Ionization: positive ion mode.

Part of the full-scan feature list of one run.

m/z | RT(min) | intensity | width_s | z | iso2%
275.569 | 1.03 | 7.1e3 | 4 | - | -
538.124 | 1.03 | 6.7e3 | 5 | 1 | 13
346.028 | 1.03 | 5.8e3 | 7 | 2 | -
334.044 | 1.03 | 5.4e3 | 9 | - | -
318.068 | 1.04 | 1.2e4 | 5 | 2 | -
130.049 | 1.04 | 1.1e4 | 6 | - | -
298.567 | 1.04 | 9.4e3 | 3 | 2 | -
217.710 | 1.04 | 5.4e3 | 5 | - | -
485.114 | 1.04 | 5.3e3 | 5 | - | -
319.065 | 1.04 | 4.9e3 | 3 | 2 | -
412.988 | 1.04 | 4.6e3 | 5 | - | -
339.077 | 1.04 | 1.0e4 | 2 | 1 | -
353.015 | 1.04 | 5.0e3 | 3 | 2 | -
308.584 | 1.05 | 7.4e3 | 5 | 2 | -
126.992 | 1.08 | 4.2e3 | 6 | - | -
189.006 | 1.10 | 7.2e3 | 3 | - | -
236.073 | 1.11 | 2.6e4 | 3 | - | -
271.151 | 1.11 | 4.1e3 | 6 | - | -
218.974 | 1.11 | 4.2e3 | 2 | - | -
236.999 | 1.12 | 4.3e3 | 6 | - | -
239.966 | 1.13 | 4.1e3 | 1 | - | -
159.968 | 1.13 | 1.0e4 | 76 | - | -
130.966 | 1.15 | 1.5e4 | 82 | - | -
218.151 | 1.15 | 1.1e4 | 12 | - | -
236.073 | 1.15 | 2.9e4 | 3 | - | -
185.114 | 1.15 | 5.4e3 | 4 | - | -
316.049 | 1.17 | 6.3e3 | 4 | - | -
257.975 | 1.20 | 6.7e3 | 19 | - | -
239.966 | 1.20 | 4.2e3 | 9 | - | -
126.990 | 1.21 | 4.6e3 | 24 | - | -
119.035 | 1.24 | 6.3e3 | 5 | - | -
236.999 | 1.25 | 4.5e3 | 6 | - | -
348.068 | 1.28 | 4.2e3 | 6 | 1 | -
255.942 | 1.28 | 8.8e3 | 15 | - | -
218.145 | 1.29 | 1.9e4 | 4 | - | -
158.961 | 1.29 | 7.9e3 | 39 | - | -
185.023 | 1.29 | 5.8e3 | 3 | - | -
145.000 | 1.29 | 4.3e3 | 9 | - | -
176.554 | 1.29 | 4.1e3 | 39 | - | -
289.927 | 1.31 | 4.2e3 | 12 | - | -
255.945 | 1.31 | 8.4e3 | 4 | - | -
129.979 | 1.33 | 4.1e3 | 7 | - | -
273.954 | 1.35 | 1.4e4 | 35 | - | -
255.942 | 1.35 | 9.1e3 | 14 | - | -
215.092 | 1.35 | 7.9e3 | 83 | - | -
220.023 | 1.35 | 6.5e3 | 23 | - | -
184.002 | 1.35 | 5.7e3 | 32 | - | -
185.115 | 1.36 | 5.8e3 | 10 | - | -
112.006 | 1.37 | 5.2e3 | 70 | - | -
290.945 | 1.37 | 8.4e3 | 28 | - | -
272.933 | 1.37 | 5.9e3 | 21 | - | -
111.009 | 1.37 | 4.9e3 | 77 | - | -
145.006 | 1.38 | 4.2e3 | 3 | - | -
195.959 | 1.43 | 4.1e3 | 2 | - | -
322.055 | 1.44 | 5.1e3 | 8 | - | -
135.030 | 1.45 | 5.7e3 | 6 | - | -
306.080 | 1.45 | 2.0e4 | 7 | - | -
309.043 | 1.45 | 7.3e3 | 9 | 1 | -
354.041 | 1.45 | 6.1e3 | 3 | - | -
284.099 | 1.46 | 1.6e4 | 6 | - | -
370.029 | 1.46 | 7.1e3 | 4 | - | -
154.021 | 1.46 | 6.4e3 | 7 | 2 | -
159.027 | 1.46 | 2.0e4 | 8 | - | -
574.159 | 1.46 | 1.4e4 | 5 | 1 | -
193.002 | 1.46 | 8.6e3 | 7 | - | -
412.076 | 1.46 | 7.5e3 | 8 | 1 | -
371.048 | 1.47 | 1.6e4 | 6 | 1 | 5
119.035 | 1.47 | 1.3e4 | 6 | - | -
559.392 | 1.47 | 1.3e4 | 3 | - | -
482.997 | 1.47 | 5.7e3 | 6 | - | -
229.152 | 1.47 | 5.0e3 | 5 | - | -
638.109 | 1.47 | 5.0e3 | 5 | - | -
621.116 | 1.47 | 4.2e3 | 5 | 1 | -
429.067 | 1.47 | 7.0e3 | 7 | 1 | -
388.040 | 1.47 | 6.3e3 | 6 | - | -
237.989 | 1.47 | 6.2e3 | 6 | - | -
205.020 | 1.47 | 5.4e3 | 6 | - | -
638.102 | 1.47 | 4.8e3 | 4 | 1 | -
222.040 | 1.47 | 4.4e3 | 4 | - | -
337.061 | 1.48 | 5.2e3 | 5 | - | -
126.989 | 1.51 | 4.3e3 | 4 | - | -
88.951 | 1.52 | 2.9e4 | 1 | - | -
198.939 | 1.52 | 2.2e4 | 1 | - | -
163.026 | 1.52 | 1.4e4 | 1 | - | -
100.110 | 1.52 | 1.3e4 | 2 | - | -
350.830 | 1.52 | 1.2e4 | 2 | - | -
259.987 | 1.52 | 7.5e3 | 1 | - | -
368.841 | 1.52 | 7.4e3 | 3 | - | -
101.950 | 1.52 | 6.9e3 | 52 | - | -
467.023 | 1.52 | 5.7e3 | 2 | - | -
317.052 | 1.52 | 4.2e3 | 1 | - | -
239.966 | 1.53 | 4.5e3 | 15 | - | -
218.151 | 1.56 | 1.1e4 | 7 | - | -
236.070 | 1.56 | 2.9e4 | 10 | - | -
126.991 | 1.57 | 4.6e3 | 4 | - | -
129.978 | 1.58 | 4.2e3 | 3 | - | -
255.942 | 1.61 | 8.8e3 | 6 | - | -
236.999 | 1.63 | 4.2e3 | 5 | - | -
195.961 | 1.66 | 5.1e3 | 22 | - | -
232.930 | 1.69 | 6.0e3 | 2 | - | -
236.073 | 1.70 | 2.8e4 | 4 | - | -
218.151 | 1.70 | 1.2e4 | 18 | - | -
273.955 | 1.71 | 1.4e4 | 18 | - | -
162.006 | 1.71 | 5.3e3 | 53 | - | -
203.034 | 1.71 | 9.8e3 | 52 | - | -
187.056 | 1.71 | 7.0e3 | 52 | - | -
274.965 | 1.71 | 4.1e3 | 15 | - | -
128.019 | 1.72 | 2.6e4 | 78 | - | -
160.987 | 1.72 | 1.6e4 | 54 | - | -
290.945 | 1.72 | 9.0e3 | 23 | - | -
220.023 | 1.74 | 8.3e3 | 24 | - | -
257.975 | 1.74 | 7.5e3 | 39 | - | -
211.104 | 1.74 | 5.2e3 | 4 | - | -
118.122 | 1.75 | 1.1e4 | 49 | - | -
334.025 | 1.75 | 4.1e3 | 3 | 2 | -
79.018 | 1.76 | 8.5e3 | 52 | - | -
126.990 | 1.76 | 4.9e3 | 7 | - | -
236.995 | 1.76 | 4.1e3 | 2 | - | -
293.073 | 1.77 | 5.4e3 | 4 | 1 | -
275.073 | 1.77 | 4.4e3 | 5 | - | -
134.117 | 1.78 | 1.4e4 | 8 | - | -
126.994 | 1.80 | 4.6e3 | 5 | - | -
285.667 | 1.81 | 7.7e3 | 3 | 2 | -
185.023 | 1.81 | 7.3e3 | 30 | - | -
126.991 | 1.81 | 4.9e3 | 14 | - | -
412.253 | 1.82 | 9.2e3 | 3 | 1 | -
417.204 | 1.82 | 1.5e4 | 2 | 2 | -
129.979 | 1.82 | 4.4e3 | 33 | - | -
236.995 | 1.83 | 4.2e3 | 5 | - | -
192.067 | 1.83 | 4.1e3 | 3 | - | -
246.206 | 1.83 | 2.9e4 | 3 | 1 | -
255.942 | 1.85 | 9.1e3 | 14 | - | -
370.138 | 1.85 | 8.8e3 | 2 | - | -
176.553 | 1.85 | 4.3e3 | 12 | - | -
351.165 | 1.86 | 3.0e4 | 2 | 2 | -
309.665 | 1.86 | 1.7e4 | 2 | 2 | -
349.711 | 1.86 | 8.3e3 | 3 | 1 | -
328.640 | 1.86 | 5.1e3 | 2 | - | -
124.086 | 1.86 | 4.5e3 | 6 | - | -
320.656 | 1.87 | 2.2e4 | 2 | 2 | -
280.674 | 1.87 | 9.6e3 | 3 | 2 | -
334.518 | 1.87 | 7.9e3 | 2 | - | -
271.670 | 1.87 | 6.2e3 | 3 | - | -
358.211 | 1.87 | 5.9e3 | 2 | 3 | -
338.047 | 1.87 | 5.8e3 | 2 | - | -
187.054 | 1.87 | 4.3e3 | 9 | - | -
346.035 | 1.87 | 1.9e4 | 2 | 2 | -
542.068 | 1.87 | 1.5e4 | 2 | 1 | -
355.036 | 1.87 | 1.5e4 | 2 | - | -
327.060 | 1.87 | 1.4e4 | 2 | - | -
630.084 | 1.87 | 1.4e4 | 2 | 1 | -
136.062 | 1.87 | 1.2e4 | 2 | - | -
167.012 | 1.87 | 1.0e4 | 52 | - | -
653.108 | 1.87 | 9.6e3 | 2 | 1 | -
388.010 | 1.87 | 5.2e3 | 2 | - | -
397.010 | 1.87 | 4.2e3 | 1 | - | -
112.050 | 1.88 | 1.7e4 | 3 | - | -
556.001 | 1.88 | 6.0e3 | 2 | - | -
378.211 | 1.88 | 4.6e3 | 1 | - | -
354.030 | 1.88 | 1.7e4 | 2 | 2 | -
669.103 | 1.88 | 1.6e4 | 2 | 1 | -
153.040 | 1.88 | 7.1e3 | 2 | - | -
494.252 | 1.88 | 6.6e3 | 2 | 2 | -
335.057 | 1.88 | 5.2e3 | 1 | - | -
363.033 | 1.88 | 4.7e3 | 2 | - | -
479.580 | 1.89 | 1.1e4 | 2 | 2 | -
493.800 | 1.89 | 4.4e3 | 2 | - | -
472.268 | 1.89 | 4.2e3 | 2 | - | -
716.390 | 1.89 | 8.0e3 | 2 | 1 | -
504.283 | 1.89 | 7.1e3 | 2 | 2 | -
738.369 | 1.89 | 6.8e3 | 2 | 1 | -
358.701 | 1.89 | 4.4e3 | 3 | - | -
498.552 | 1.90 | 6.5e3 | 2 | 2 | -
572.133 | 1.90 | 6.5e3 | 2 | - | -
210.050 | 1.90 | 5.1e3 | 3 | - | -
369.111 | 1.90 | 3.0e4 | 2 | 1 | -
102.046 | 1.90 | 2.3e4 | 2 | - | -
91.054 | 1.90 | 2.2e4 | 2 | 1 | -
119.072 | 1.90 | 1.8e4 | 2 | - | -
267.029 | 1.90 | 1.6e4 | 3 | - | -
131.049 | 1.90 | 1.5e4 | 1 | - | -
93.069 | 1.90 | 1.4e4 | 2 | 1 | -
486.285 | 1.90 | 1.3e4 | 2 | 2 | -
333.991 | 1.90 | 1.3e4 | 3 | - | -
77.038 | 1.90 | 1.3e4 | 2 | - | -
188.066 | 1.90 | 1.1e4 | 3 | - | -
204.033 | 1.90 | 1.1e4 | 2 | - | -
302.000 | 1.90 | 1.1e4 | 3 | - | -
654.091 | 1.90 | 9.4e3 | 2 | 1 | -
120.868 | 1.90 | 9.4e3 | 2 | - | -
234.062 | 1.90 | 9.1e3 | 2 | - | -
263.068 | 1.90 | 6.0e3 | 3 | - | -
497.273 | 1.90 | 5.9e3 | 3 | 2 | -
117.056 | 1.90 | 5.8e3 | 3 | - | -
391.093 | 1.90 | 5.4e3 | 2 | - | -
245.058 | 1.90 | 5.2e3 | 3 | - | -
246.206 | 1.91 | 2.4e4 | 3 | - | -
453.064 | 1.91 | 6.4e3 | 2 | - | -
621.332 | 1.91 | 4.3e3 | 2 | 1 | -
304.159 | 1.91 | 5.2e3 | 4 | - | -
